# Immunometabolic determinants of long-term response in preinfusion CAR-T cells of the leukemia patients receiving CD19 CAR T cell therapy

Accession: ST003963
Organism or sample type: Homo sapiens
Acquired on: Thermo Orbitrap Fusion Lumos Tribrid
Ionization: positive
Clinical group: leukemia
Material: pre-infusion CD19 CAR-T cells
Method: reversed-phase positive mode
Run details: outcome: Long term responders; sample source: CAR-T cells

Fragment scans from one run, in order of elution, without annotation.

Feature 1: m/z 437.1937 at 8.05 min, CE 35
peaks <- data.frame(mass_to_charge = c(303.1207, 437.1941),
  rel_int = c(4, 100))

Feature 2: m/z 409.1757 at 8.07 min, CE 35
peaks <- data.frame(mass_to_charge = c(97.0642, 178.2827, 409.1756),
  rel_int = c(1, 3, 100))

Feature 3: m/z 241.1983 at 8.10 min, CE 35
peaks <- data.frame(mass_to_charge = c(75.0259, 77.0415, 93.0365, 115.0572, 116.0525, 213.1670, 241.1986),
  rel_int = c(61, 2, 100, 6, 20, 4, 34))

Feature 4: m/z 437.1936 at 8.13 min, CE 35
peaks <- data.frame(mass_to_charge = c(303.1206, 437.1939),
  rel_int = c(2, 100))

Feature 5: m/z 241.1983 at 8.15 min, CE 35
peaks <- data.frame(mass_to_charge = c(59.0310, 75.0260, 77.0416, 93.0365, 115.0573, 116.0525, 213.1672, 241.1986),
  rel_int = c(2, 65, 2, 100, 4, 18, 4, 31))

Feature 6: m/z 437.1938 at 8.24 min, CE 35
peaks <- data.frame(mass_to_charge = c(303.1207, 437.1939),
  rel_int = c(4, 100))

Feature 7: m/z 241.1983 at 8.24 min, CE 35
peaks <- data.frame(mass_to_charge = c(75.0261, 76.0256, 76.0294, 77.0417, 93.0366, 94.0362, 94.0400, 114.9562, 115.0574, 116.0526, 131.9746, 214.1688),
  rel_int = c(81, 27, 13, 2, 100, 34, 17, 2, 2, 6, 3, 3))

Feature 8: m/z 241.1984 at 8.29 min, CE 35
peaks <- data.frame(mass_to_charge = c(75.0260, 93.0365, 115.0573, 116.0525, 213.1671, 241.1987),
  rel_int = c(61, 100, 4, 19, 3, 29))

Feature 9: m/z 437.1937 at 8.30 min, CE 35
peaks <- data.frame(mass_to_charge = c(303.1208, 437.1931),
  rel_int = c(7, 100))

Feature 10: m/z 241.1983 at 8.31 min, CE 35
peaks <- data.frame(mass_to_charge = c(62.9896, 75.0260, 76.0256, 76.0294, 93.0366, 94.0361, 94.0399, 115.0573, 116.0526, 116.0607, 117.0520, 131.9742, 214.1697),
  rel_int = c(2, 79, 26, 11, 100, 39, 18, 3, 6, 2, 2, 2, 4))

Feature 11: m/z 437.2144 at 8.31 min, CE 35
peaks <- data.frame(mass_to_charge = c(303.1212, 437.2171),
  rel_int = c(7, 100))

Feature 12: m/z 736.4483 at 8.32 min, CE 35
peaks <- data.frame(mass_to_charge = c(83.0498, 86.0972, 101.0606, 111.0450, 125.0010, 129.0558, 147.0667, 179.1085, 183.1037, 184.0754, 185.0788, 186.0798, 197.1192, 201.1142, 215.1300, 269.1779, 287.1884, 301.2045, 329.1627, 401.2214, 415.2376, 429.2533, 487.2961, 501.3119, 543.2866, 615.3448, 629.3608, 701.4192),
  rel_int = c(11, 8, 39, 81, 8, 54, 19, 8, 15, 83, 18, 7, 9, 52, 65, 5, 15, 18, 4, 7, 86, 31, 4, 12, 16, 34, 100, 37))

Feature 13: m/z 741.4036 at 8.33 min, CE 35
peaks <- data.frame(mass_to_charge = c(184.0750, 441.2122, 455.2278, 523.2908, 576.3727, 600.5144, 655.3320, 669.3543, 726.9336, 741.4117),
  rel_int = c(1, 1, 1, 1, 1, 1, 1, 2, 1, 100))

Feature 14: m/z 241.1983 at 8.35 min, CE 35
peaks <- data.frame(mass_to_charge = c(75.0260, 93.0365, 115.0573, 116.0525, 213.1671, 241.1987),
  rel_int = c(64, 100, 4, 20, 4, 29))

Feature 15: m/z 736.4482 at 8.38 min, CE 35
peaks <- data.frame(mass_to_charge = c(83.0497, 86.0970, 101.0604, 111.0448, 125.0008, 129.0556, 147.0665, 179.1080, 183.1033, 184.0750, 185.0785, 186.0796, 197.1189, 201.1138, 215.1297, 287.1888, 329.1614, 401.2214, 415.2369, 429.2532, 487.2961, 543.2855, 615.3438, 629.3595, 701.4182),
  rel_int = c(4, 8, 12, 28, 9, 21, 5, 2, 5, 100, 19, 9, 4, 21, 19, 3, 3, 5, 30, 5, 2, 4, 31, 12, 22))

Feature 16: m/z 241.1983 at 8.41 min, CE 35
peaks <- data.frame(mass_to_charge = c(75.0260, 93.0366, 115.0573, 116.0525, 213.1671, 241.1987),
  rel_int = c(69, 100, 4, 24, 4, 37))

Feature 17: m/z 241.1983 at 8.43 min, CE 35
peaks <- data.frame(mass_to_charge = c(59.0312, 62.9896, 75.0260, 76.0256, 76.0294, 93.0366, 94.0361, 94.0399, 115.0574, 116.0526, 117.0522, 214.1702),
  rel_int = c(2, 2, 84, 30, 13, 100, 40, 16, 3, 7, 3, 5))

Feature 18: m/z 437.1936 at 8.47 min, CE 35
peaks <- data.frame(mass_to_charge = c(303.1208, 437.1940),
  rel_int = c(6, 100))

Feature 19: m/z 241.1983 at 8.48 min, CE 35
peaks <- data.frame(mass_to_charge = c(61.0103, 75.0260, 93.0366, 115.0573, 116.0525, 213.1673, 241.1987),
  rel_int = c(2, 94, 100, 7, 29, 6, 41))

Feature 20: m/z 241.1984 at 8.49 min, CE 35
peaks <- data.frame(mass_to_charge = c(75.0261, 76.0257, 76.0295, 77.0417, 93.0367, 94.0362, 94.0400, 115.0574, 116.0527, 116.0609, 117.0522, 214.1701),
  rel_int = c(77, 29, 12, 3, 100, 41, 15, 5, 8, 2, 2, 7))

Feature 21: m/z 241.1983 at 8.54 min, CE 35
peaks <- data.frame(mass_to_charge = c(75.0261, 93.0367, 115.0574, 116.0527, 213.1674, 241.1989),
  rel_int = c(77, 100, 6, 25, 6, 38))

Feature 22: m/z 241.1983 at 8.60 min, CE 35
peaks <- data.frame(mass_to_charge = c(59.0311, 62.9896, 75.0260, 77.0417, 93.0366, 115.0574, 116.0526, 213.1672, 241.1987),
  rel_int = c(2, 2, 87, 2, 100, 8, 27, 7, 48))

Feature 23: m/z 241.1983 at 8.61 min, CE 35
peaks <- data.frame(mass_to_charge = c(75.0260, 76.0256, 76.0294, 77.0416, 93.0366, 94.0362, 94.0399, 111.0472, 115.0574, 116.0526, 117.0522, 117.0562, 214.1703),
  rel_int = c(64, 23, 11, 2, 100, 40, 17, 2, 4, 23, 7, 2, 6))

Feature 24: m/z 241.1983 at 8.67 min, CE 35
peaks <- data.frame(mass_to_charge = c(62.9896, 75.0260, 93.0366, 115.0574, 116.0526, 119.0523, 213.1673, 241.1988),
  rel_int = c(2, 90, 100, 9, 29, 2, 8, 49))

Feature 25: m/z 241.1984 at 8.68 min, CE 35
peaks <- data.frame(mass_to_charge = c(75.0260, 76.0256, 76.0293, 93.0366, 94.0361, 94.0398, 115.0573, 116.0525, 117.0521, 117.0561, 214.1698),
  rel_int = c(62, 21, 9, 100, 40, 17, 5, 21, 7, 3, 5))

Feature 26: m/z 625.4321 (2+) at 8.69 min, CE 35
peaks <- data.frame(mass_to_charge = c(117.0913, 133.0860, 149.5870, 149.6036, 149.6118, 149.6209, 149.6299, 149.6384, 155.0995, 177.1126, 178.2834, 199.1259, 221.1391, 229.6522, 243.1519, 251.6656, 513.2571, 538.3290, 546.8431, 547.3449, 569.3239, 616.9221, 617.4227, 625.4345, 828.5208, 1012.7003, 1056.7373, 1092.6761),
  rel_int = c(9, 100, 8, 9, 19, 28, 19, 13, 8, 46, 10, 19, 35, 12, 8, 10, 9, 16, 37, 24, 8, 29, 23, 55, 8, 7, 7, 7))

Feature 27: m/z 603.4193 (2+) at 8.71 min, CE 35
peaks <- data.frame(mass_to_charge = c(133.0859, 155.0989, 177.1124, 178.2837, 199.1252, 207.6386, 221.1387, 229.6515, 243.1522, 251.6655, 265.1649, 273.6780, 277.7177, 309.1926, 349.1189, 441.2700, 516.3146, 516.8172, 524.8290, 525.3307, 594.9073, 595.4089, 603.4202, 740.4668, 784.4894, 828.5171, 872.5445, 1048.6526),
  rel_int = c(100, 10, 50, 11, 18, 12, 36, 9, 13, 12, 9, 12, 13, 7, 8, 7, 19, 8, 51, 32, 26, 27, 56, 9, 9, 9, 9, 8))

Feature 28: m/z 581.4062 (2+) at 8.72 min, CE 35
peaks <- data.frame(mass_to_charge = c(117.0910, 131.0702, 133.0860, 155.0994, 175.0969, 177.1125, 178.2832, 199.1257, 207.6390, 221.1387, 229.6524, 243.1521, 251.6651, 265.1650, 283.1763, 494.3028, 494.8053, 502.8162, 503.3172, 572.8944, 573.3950, 581.4078, 652.4143, 723.4419, 740.4666, 784.4957, 828.5180, 1004.6238),
  rel_int = c(9, 6, 100, 8, 8, 41, 7, 15, 7, 31, 10, 15, 8, 10, 7, 35, 13, 51, 22, 34, 10, 34, 7, 9, 13, 12, 10, 8))

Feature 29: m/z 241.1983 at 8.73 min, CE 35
peaks <- data.frame(mass_to_charge = c(59.0311, 62.9897, 75.0260, 77.0417, 93.0366, 115.0574, 116.0527, 119.0523, 213.1673, 241.1988),
  rel_int = c(2, 2, 97, 2, 100, 9, 31, 3, 9, 59))

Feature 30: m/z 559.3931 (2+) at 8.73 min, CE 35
peaks <- data.frame(mass_to_charge = c(117.0912, 133.0860, 177.1126, 178.2796, 178.2902, 199.1257, 221.1389, 229.6521, 243.1523, 251.6652, 273.6786, 353.2180, 472.2897, 472.7914, 480.8029, 481.3046, 550.8817, 551.3830, 559.3949, 679.4104, 696.4388, 740.4674, 784.4916, 792.5721, 828.5174, 880.6222, 924.6437, 960.5960),
  rel_int = c(7, 100, 50, 13, 11, 21, 28, 11, 10, 7, 7, 10, 46, 18, 64, 23, 29, 13, 30, 6, 9, 10, 7, 7, 7, 8, 6, 14))

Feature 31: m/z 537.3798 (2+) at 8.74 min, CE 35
peaks <- data.frame(mass_to_charge = c(133.0857, 149.0450, 149.6168, 149.6261, 177.1122, 199.1253, 221.1384, 229.6516, 243.1518, 251.6649, 265.1647, 273.6783, 282.2794, 299.0621, 300.0624, 450.2755, 450.7768, 458.7888, 459.2904, 504.1090, 520.1409, 528.8673, 529.3692, 537.3806, 679.4120, 696.4373, 740.4653, 916.5681),
  rel_int = c(100, 9, 11, 11, 46, 18, 33, 14, 13, 11, 11, 11, 20, 24, 23, 75, 29, 90, 28, 15, 13, 36, 13, 23, 9, 12, 11, 17))

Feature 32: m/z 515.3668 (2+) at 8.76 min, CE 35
peaks <- data.frame(mass_to_charge = c(124.0807, 133.0860, 155.0992, 177.1125, 178.2803, 178.2903, 199.1255, 207.6388, 221.1387, 229.6524, 243.1520, 251.6653, 309.1912, 384.2366, 428.2622, 428.7641, 436.7756, 437.2770, 506.8533, 507.3551, 515.3665, 547.3334, 608.3873, 652.4114, 696.4387, 740.4652, 872.5430, 873.5437),
  rel_int = c(6, 100, 6, 44, 10, 7, 20, 7, 32, 7, 11, 8, 7, 6, 70, 26, 80, 24, 18, 10, 12, 6, 7, 9, 9, 7, 20, 7))

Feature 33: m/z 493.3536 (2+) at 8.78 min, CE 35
peaks <- data.frame(mass_to_charge = c(102.0677, 133.0860, 149.6160, 149.6254, 177.1125, 199.1256, 207.1382, 221.1388, 229.6521, 237.1141, 243.1520, 265.1649, 362.2233, 406.2490, 406.7506, 414.7622, 415.2635, 484.8406, 485.3427, 493.3509, 547.3328, 564.3599, 591.3593, 608.3859, 635.3831, 811.4877, 828.5159, 829.5178),
  rel_int = c(9, 99, 7, 7, 43, 17, 16, 30, 8, 9, 11, 10, 7, 100, 38, 51, 27, 12, 8, 14, 7, 7, 9, 9, 7, 8, 26, 7))

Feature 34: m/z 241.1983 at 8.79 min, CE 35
peaks <- data.frame(mass_to_charge = c(59.0311, 62.9896, 75.0260, 93.0366, 115.0573, 116.0525, 119.0523, 129.0730, 213.1671, 241.1986),
  rel_int = c(2, 2, 99, 100, 10, 33, 2, 2, 10, 69))

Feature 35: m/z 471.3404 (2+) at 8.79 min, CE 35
peaks <- data.frame(mass_to_charge = c(102.0675, 117.0910, 131.0702, 133.0858, 134.0890, 155.0991, 177.1123, 178.2839, 199.1254, 221.1385, 221.6402, 243.1516, 265.1648, 340.2093, 384.2361, 384.7379, 392.7494, 393.2509, 462.8273, 463.3296, 503.3077, 547.3336, 564.3605, 591.3599, 608.3865, 767.4655, 784.4916, 785.4948),
  rel_int = c(7, 4, 4, 83, 4, 6, 31, 12, 17, 26, 4, 11, 9, 5, 100, 41, 39, 17, 4, 4, 8, 9, 4, 8, 5, 10, 25, 11))

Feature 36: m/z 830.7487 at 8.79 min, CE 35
peaks <- data.frame(mass_to_charge = c(91.1132, 125.0000, 127.0067, 146.9821, 184.0738, 189.0905, 642.6674, 647.4993, 771.4939, 830.7504),
  rel_int = c(7, 2, 8, 2, 29, 100, 9, 3, 3, 23))

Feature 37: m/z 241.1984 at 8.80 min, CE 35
peaks <- data.frame(mass_to_charge = c(62.9897, 75.0261, 76.0256, 76.0294, 93.0366, 94.0362, 94.0399, 111.0473, 115.0574, 116.0527, 116.0608, 117.0522, 117.0562, 119.0525, 214.1703),
  rel_int = c(2, 72, 26, 11, 100, 41, 17, 2, 7, 27, 3, 9, 3, 3, 8))

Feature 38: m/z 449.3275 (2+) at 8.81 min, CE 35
peaks <- data.frame(mass_to_charge = c(102.0675, 124.0806, 133.0858, 149.6103, 149.6192, 149.6284, 155.0991, 177.1122, 184.0737, 199.1253, 221.1385, 221.6402, 243.1517, 265.1649, 340.2093, 362.2230, 362.7246, 370.7360, 371.2372, 459.2806, 503.3066, 547.3345, 591.3593, 608.3869, 715.5182, 723.4385, 740.4647, 741.4676),
  rel_int = c(5, 5, 77, 6, 8, 5, 5, 32, 6, 16, 23, 6, 10, 8, 6, 100, 42, 18, 11, 7, 10, 8, 5, 5, 4, 16, 30, 8))

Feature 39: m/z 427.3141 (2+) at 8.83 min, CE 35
peaks <- data.frame(mass_to_charge = c(102.0674, 124.0806, 131.0702, 133.0858, 134.0893, 177.1123, 178.2797, 178.2910, 199.1253, 221.1384, 221.6397, 243.1517, 265.1651, 296.1837, 340.2097, 340.7115, 348.7231, 349.2256, 353.2165, 415.2539, 459.2812, 503.3075, 547.3345, 679.4111, 680.4152, 696.4387, 697.4429, 825.7731),
  rel_int = c(7, 4, 4, 80, 5, 36, 10, 7, 18, 21, 4, 8, 6, 4, 100, 41, 15, 5, 5, 6, 11, 12, 7, 21, 9, 28, 14, 4))

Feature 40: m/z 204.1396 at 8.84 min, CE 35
peaks <- data.frame(mass_to_charge = c(120.0808, 146.0966, 147.0679, 148.0758, 161.0836, 174.0915, 188.1073, 189.1151, 204.1385),
  rel_int = c(1, 1, 1, 1, 1, 5, 19, 19, 100))

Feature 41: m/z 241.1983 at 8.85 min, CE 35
peaks <- data.frame(mass_to_charge = c(59.0311, 62.9896, 75.0260, 93.0366, 115.0573, 116.0526, 119.0523, 129.0730, 213.1671, 241.1987),
  rel_int = c(2, 2, 100, 93, 11, 32, 3, 3, 11, 71))

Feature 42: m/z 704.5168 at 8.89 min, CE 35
peaks <- data.frame(mass_to_charge = c(85.1018, 86.0971, 89.0605, 125.0010, 133.0871, 177.1140, 184.0752, 185.0787, 547.3387, 687.4968, 704.5237),
  rel_int = c(2, 6, 13, 6, 12, 4, 100, 11, 3, 9, 17))

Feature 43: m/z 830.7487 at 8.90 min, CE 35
peaks <- data.frame(mass_to_charge = c(91.1132, 127.0067, 184.0738, 189.0905, 642.6671, 647.5021, 771.4953, 830.7502),
  rel_int = c(6, 7, 26, 100, 6, 2, 4, 26))

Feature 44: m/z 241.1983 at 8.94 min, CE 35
peaks <- data.frame(mass_to_charge = c(55.0542, 61.0104, 62.9896, 75.0260, 77.0417, 93.0366, 115.0574, 116.0526, 119.0524, 129.0731, 213.1672, 241.1988),
  rel_int = c(2, 2, 2, 100, 2, 97, 17, 33, 6, 3, 16, 79))

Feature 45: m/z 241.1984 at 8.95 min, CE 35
peaks <- data.frame(mass_to_charge = c(55.0542, 75.0260, 76.0256, 76.0294, 77.0417, 93.0366, 94.0362, 94.0399, 111.0470, 115.0574, 116.0526, 116.0570, 116.0608, 117.0522, 117.0562, 119.0524, 214.1701),
  rel_int = c(2, 74, 26, 11, 2, 100, 43, 19, 2, 12, 28, 5, 6, 8, 3, 4, 15))

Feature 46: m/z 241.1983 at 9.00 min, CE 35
peaks <- data.frame(mass_to_charge = c(55.0541, 59.0310, 61.0103, 62.9895, 69.0697, 75.0259, 77.0416, 81.0697, 93.0365, 95.0854, 111.0471, 115.0572, 116.0525, 119.0522, 129.0729, 133.0679, 213.1669, 241.1984),
  rel_int = c(3, 2, 2, 2, 2, 87, 2, 2, 84, 2, 2, 24, 30, 6, 4, 2, 19, 100))

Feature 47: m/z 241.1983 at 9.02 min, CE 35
peaks <- data.frame(mass_to_charge = c(55.0542, 59.0311, 61.0104, 62.9896, 75.0260, 76.0256, 76.0294, 77.0416, 81.0701, 93.0366, 94.0361, 94.0399, 95.0856, 115.0573, 116.0526, 116.0569, 116.0608, 117.0521, 119.0524, 120.0516, 129.0730, 213.1673, 214.1698),
  rel_int = c(3, 4, 3, 3, 100, 37, 16, 3, 2, 99, 37, 15, 3, 18, 6, 10, 10, 2, 5, 2, 3, 4, 24))

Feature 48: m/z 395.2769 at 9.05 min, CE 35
peaks <- data.frame(mass_to_charge = c(66.9342, 68.9838, 81.0697, 91.0573, 99.0800, 102.0947, 283.9303, 313.1283, 355.0689, 395.2771),
  rel_int = c(1, 1, 1, 1, 1, 1, 1, 1, 1, 100))

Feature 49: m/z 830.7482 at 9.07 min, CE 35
peaks <- data.frame(mass_to_charge = c(91.1132, 124.9999, 127.0066, 146.9818, 184.0736, 189.0904, 642.6672, 647.4988, 771.4930, 830.7492),
  rel_int = c(7, 2, 8, 2, 31, 100, 4, 2, 2, 25))

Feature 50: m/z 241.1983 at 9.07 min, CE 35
peaks <- data.frame(mass_to_charge = c(55.0541, 59.0311, 61.0103, 62.9896, 69.0698, 75.0260, 77.0416, 81.0698, 93.0365, 95.0854, 107.0522, 115.0573, 116.0525, 119.0522, 129.0730, 133.0679, 143.0887, 213.1671, 231.1777, 241.1986),
  rel_int = c(2, 2, 2, 1, 2, 65, 2, 2, 70, 2, 2, 26, 20, 6, 5, 3, 2, 21, 3, 100))

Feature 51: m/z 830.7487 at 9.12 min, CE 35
peaks <- data.frame(mass_to_charge = c(91.1131, 127.0066, 184.0737, 189.0903, 227.2010, 642.6660, 647.5001, 771.4958, 830.7493),
  rel_int = c(6, 6, 27, 100, 2, 3, 2, 3, 24))
